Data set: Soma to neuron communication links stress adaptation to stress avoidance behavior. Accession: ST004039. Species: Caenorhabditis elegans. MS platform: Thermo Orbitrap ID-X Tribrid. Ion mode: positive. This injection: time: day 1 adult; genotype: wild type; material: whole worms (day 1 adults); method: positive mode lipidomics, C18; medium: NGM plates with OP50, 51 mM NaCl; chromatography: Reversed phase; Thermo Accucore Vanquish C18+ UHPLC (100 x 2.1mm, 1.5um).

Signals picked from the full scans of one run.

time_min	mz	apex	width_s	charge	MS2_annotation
11.85	753.613	1.0e8	9	1
11.85	808.585	5.5e7	11	1
11.85	752.607	6.3e6	11	-
11.90	754.538	5.4e6	11	1
12.00	810.601	7.3e7	11	1	C46H84NO8P [M+H]+
12.02	716.523	9.9e6	11	1	PE 34:2, C39H74NO8P [M+H]+
12.02	678.507	2.5e6	9	1	PE 31:0, C36H72NO8P [M+H]+
12.05	822.601	4.5e7	11	1	C47H85NO8P+
12.10	742.538	1.9e7	9	1	PE 36:3, C41H76NO8P [M+H]+
12.12	704.523	5.2e6	18	1	PE 33:1, C38H74NO8P [M+H]+
12.15	734.570	1.0e7	9	1
12.20	796.586	3.3e6	9	1
12.25	746.570	1.6e7	9	1	C41H80NO8P [M+H]+
12.33	716.523	5.5e6	11	1	PE 34:2, C39H74NO8P [M+H]+
12.35	772.585	2.0e8	12	1	C43H82NO8P [M+H]+
12.40	630.567	6.2e6	9	1	C37H76NO6+
12.40	794.567	4.2e6	18	-
12.40	483.477	2.9e6	9	1
12.43	830.638	3.1e6	21	1
12.48	836.616	3.8e6	9	1
12.48	656.525	2.5e6	9	1	C41H70NO5+
12.50	754.538	3.8e6	9	1	C42H77NO8P+
12.55	784.585	4.7e6	11	1
12.58	766.538	3.4e7	11	1	PE 38:5, C43H76NO8P [M+H]+
12.61	806.606	4.3e6	9	1	C47H84NO7P [M+H]+
12.66	760.585	1.1e7	17	1	PC 34:1, C42H82NO8P [M+H]+
12.71	822.601	3.8e7	9	1	C47H85NO8P+
12.71	742.538	3.1e6	9	1	PE 36:3, C41H76NO8P [M+H]+
12.76	768.554	4.4e6	11	1
12.81	836.616	4.8e6	9	1
12.81	780.554	2.9e6	9	1	C44H79NO8P+
12.83	758.569	4.8e6	11	1	C42H80NO8P [M+H]+
12.86	810.600	1.2e7	11	1	C46H84NO8P [M+H]+
12.88	730.538	1.4e7	9	1	PE 35:2, C40H76NO8P [M+H]+
12.91	692.523	3.3e6	9	1	PE 32:0, C37H74NO8P [M+H]+
12.94	792.590	4.0e6	9	1
13.01	856.653	2.4e6	9	1
13.01	761.616	2.3e6	9	1
13.04	798.600	7.2e7	11	1	C45H85NO8P+
13.04	820.582	2.6e6	11	1	C45H84NNaO8P+
13.06	704.523	6.2e6	9	1
13.09	760.585	3.5e7	14	1	C42H82NO8P [M+H]+
13.14	730.538	1.1e7	21	1	PE 35:2, C40H76NO8P [M+H]+
13.14	822.601	2.6e6	12	1	C47H85NO8P+
13.16	786.600	1.7e8	15	1	C44H85NO8P+
13.24	808.582	4.1e6	21	1	C44H84NNaO8P+
13.32	742.538	4.1e6	9	1	PE 36:3, C41H76NO8P [M+H]+
13.34	844.654	2.9e6	18	1
13.47	794.606	9.4e6	9	1	PC O-38:5, C46H84NO7P [M+H]+
13.47	780.554	3.5e6	9	1	C44H79NO8P+
13.47	836.616	2.2e6	11	1
13.52	810.601	6.6e6	9	1	C46H84NO8P [M+H]+
13.57	756.554	4.3e6	11	1	PE 37:3, C42H78NO8P [M+H]+
13.59	848.616	5.8e6	9	1	C49H87NO8P+
13.62	760.585	8.0e6	11	1	C42H82NO8P [M+H]+
13.62	768.554	7.1e6	9	1
13.65	812.616	3.1e7	11	1	C46H87NO8P+
13.65	772.585	6.5e6	9	1	C43H82NO8P [M+H]+
13.67	644.525	3.8e6	9	1	DG 37:6, C40H66O5 [M+NH4]+
13.75	824.616	4.4e7	9	1	C47H86NO8P [M+H]+
13.80	750.543	2.7e7	9	1
13.82	756.554	4.5e6	11	1	PE 37:3, C42H78NO8P [M+H]+
13.90	748.585	7.4e6	9	1	C41H83NO8P+
13.90	780.554	2.8e6	9	1	PE 39:5, C44H78NO8P [M+H]+
13.92	718.538	1.3e7	14	1	PE 34:1, C39H76NO8P [M+H]+
13.95	744.554	2.9e7	9	1	C41H79NO8P+
13.97	774.600	5.2e7	11	1
13.97	832.654	2.4e6	11	1
13.97	745.622	2.3e6	11	1
14.08	786.600	6.8e7	11	1	C44H85NO8P+
14.08	844.654	2.7e6	9	1
14.10	808.582	2.7e6	9	1
14.18	726.543	4.8e6	8	1	C41H77NO7P+
14.20	680.480	1.9e8	8	1
14.20	663.454	1.9e8	8	1
14.20	750.558	6.4e7	8	1
14.20	1342.927	5.2e7	8	1
14.20	764.574	3.9e7	8	1
14.20	708.512	3.7e7	11	1
14.20	706.496	2.7e7	8	1
14.20	1370.958	2.1e7	8	1
14.20	1413.005	1.5e7	8	1
14.20	768.554	1.3e7	8	1
14.20	736.543	5.8e6	8	1
14.20	685.435	4.4e6	9	1
14.20	1427.021	4.2e6	8	1
14.20	780.569	3.7e6	9	1
14.20	1398.990	2.9e6	8	1
14.23	1383.954	3.0e6	11	1
14.25	775.632	4.5e7	9	1
14.25	721.507	1.3e7	12	1
14.33	718.538	5.3e6	11	1	PE 34:1, C39H76NO8P [M+H]+
14.33	770.569	2.5e6	14	1	C43H81NO8P+
14.36	641.572	4.4e7	8	1	C39H77O6+
14.36	800.616	2.4e7	23	1	C45H86NO8P [M+H]+
14.36	658.598	1.2e7	8	1	C39H80NO6+
14.36	775.604	8.4e6	14	1
14.36	1299.163	5.1e6	8	1
14.36	684.614	3.8e6	8	1
14.36	469.498	3.1e6	8	1	C31H65O2+
14.38	686.629	2.4e7	8	1	C41H84NO6+
14.38	836.616	5.6e6	9	1
14.38	699.625	5.5e6	9	1
14.38	663.554	4.1e6	9	1
14.38	728.676	3.7e6	8	1
14.43	658.541	1.6e7	8	1	DG 38:6, C41H68O5 [M+NH4]+
14.43	838.632	3.7e6	9	1
14.43	782.569	2.8e6	8	1
14.46	726.544	3.4e6	8	1	C41H77NO7P+
14.48	812.616	1.1e7	9	1	C46H87NO8P+
14.51	714.544	2.7e6	9	1	C40H76NO7P [M+H]+
14.53	744.554	2.1e7	9	1
14.56	706.539	4.1e6	9	1	PE 33:0, C38H76NO8P [M+H]+
14.58	784.622	2.7e6	8	1	C45H86NO7P [M+H]+
14.61	807.659	8.3e6	9	1	C44H92N2O8P+
14.63	732.554	2.4e7	8	1	PE 35:1, C40H78NO8P [M+H]+
14.63	762.601	6.9e6	9	1	C42H84NO8P [M+H]+
14.63	772.622	2.2e6	8	1	C44H87NO7P+
14.71	752.559	1.0e7	9	1	C43H79NO7P+
14.74	800.616	1.7e8	11	1	C45H86NO8P [M+H]+
14.76	774.601	1.5e7	12	1
14.79	822.598	4.1e6	15	1	C45H86NNaO8P+
14.79	858.669	3.8e6	15	1
14.86	658.598	3.6e6	8	1
14.89	764.558	4.2e6	8	1
14.89	716.559	4.0e6	11	1	C40H78NO7P [M+H]+
14.89	762.567	2.5e6	8	1
14.91	756.671	2.5e6	8	1
14.94	672.577	6.7e7	8	1	C39H78NO7+
14.94	700.608	3.3e7	8	1	C41H82NO7+
14.94	713.604	9.2e6	9	1
14.94	742.656	6.6e6	8	1
14.94	677.533	6.2e6	8	1	C39H74NaO7+
14.94	1327.121	4.6e6	6	1
14.94	655.551	4.3e6	8	1	C39H75O7+
14.94	483.477	3.9e6	8	1	C31H63O3+
14.94	698.593	2.8e6	8	1
14.96	732.554	1.2e7	11	1	PE 35:1, C40H78NO8P [M+H]+
14.96	794.569	4.6e6	8	1	PE 40:5, C45H80NO8P [M+H]+
14.99	762.601	3.7e6	9	1	PC 34:0, C42H84NO8P [M+H]+
15.01	728.559	6.3e6	8	1	C41H78NO7P [M+H]+
15.07	759.637	2.6e7	9	1	SM 38:1;O2, C43H87N2O6P [M+H]+
15.07	770.569	7.5e6	8	1	PE 38:3, C43H80NO8P [M+H]+
15.07	786.601	4.5e6	8	1	PC 36:2, C44H84NO8P [M+H]+
15.07	754.574	4.2e6	8	1	C43H81NO7P+
15.07	646.541	3.2e6	8	1	DG 37:5, C40H68O5 [M+NH4]+
15.09	826.632	1.6e7	9	1	C47H88NO8P [M+H]+
15.12	702.543	2.3e6	9	1	C39H77NO7P+
15.14	792.667	2.8e6	8	1
15.19	752.559	1.2e7	8	1
15.19	720.554	3.5e6	8	1	PE 34:0, C39H78NO8P [M+H]+
15.22	772.622	8.1e6	8	1	PC O-36:2, C44H86NO7P [M+H]+
15.22	742.575	6.9e6	8	1	C42H81NO7P+
15.24	660.556	2.3e6	8	1	DG 38:5, C41H70O5 [M+NH4]+
15.27	730.575	4.4e6	9	1
15.29	789.648	1.2e8	9	1
15.29	758.569	2.1e7	8	1
15.29	762.601	2.9e6	9	1	C42H84NO8P [M+H]+
15.32	732.554	1.3e7	8	1	PE 35:1, C40H78NO8P [M+H]+
15.34	788.616	4.9e7	11	1	C44H86NO8P [M+H]+
15.34	850.632	2.9e6	9	1	C49H88NO8P [M+H]+
15.34	846.669	2.6e6	9	1
15.39	646.541	2.9e6	6	1	C40H68O5 [M+NH4]+
15.42	704.559	3.6e6	8	1	C39H79NO7P+
15.47	728.559	4.9e7	8	1	C41H79NO7P+
15.47	622.541	3.2e6	8	1
15.47	1456.111	3.1e6	6	1
15.52	754.574	3.0e6	9	1
15.52	804.656	2.7e6	8	1	C45H90NO10+
15.55	690.543	5.4e6	8	1	C38H76NO7P [M+H]+
15.55	821.674	3.1e6	8	1	C45H94N2O8P+
15.67	660.556	2.3e6	8	1	DG 38:5, C41H70O5 [M+NH4]+
15.70	700.588	2.5e6	8	1
15.72	672.556	1.3e7	8	1	DG 39:6, C42H70O5 [M+NH4]+
15.75	772.585	3.4e6	8	1	C43H83NO8P+
15.78	730.575	5.3e7	8	1
15.78	1460.142	2.9e6	8	1
15.78	761.653	2.5e6	8	1
15.80	1476.137	2.6e6	6	1
15.80	692.559	2.4e6	8	1	C38H79NO7P+
15.83	746.569	3.2e7	9	1
15.83	742.575	2.5e6	8	1	C42H81NO7P+
15.85	716.559	1.3e7	8	1	C40H78NO7P [M+H]+
15.85	776.616	9.4e6	9	1
15.85	803.663	4.4e6	9	1
15.88	754.574	1.8e7	8	1	C43H81NO7P+
15.88	786.637	7.8e6	8	1
15.90	814.631	3.2e7	9	1	C46H88NO8P [M+H]+
15.95	773.653	1.2e8	9	1	C44H90N2O6P+
15.98	636.556	6.2e6	8	1	DG 36:3, C39H70O5 [M+NH4]+
15.98	795.635	4.1e6	8	1
16.05	744.591	2.9e6	6	1	C42H83NO7P+
16.10	786.645	2.6e7	8	1	C45H88NO9+
16.10	669.603	1.7e7	8	1	C41H81O6+
16.10	714.660	1.2e7	6	1	C43H88NO6+
16.10	718.575	9.1e6	9	1	C40H81NO7P+
16.10	727.656	5.8e6	8	1
16.10	686.629	5.8e6	8	1
16.10	768.634	2.7e6	8	1	C45H85NO8 [M+H]+
16.13	803.663	3.9e7	9	1
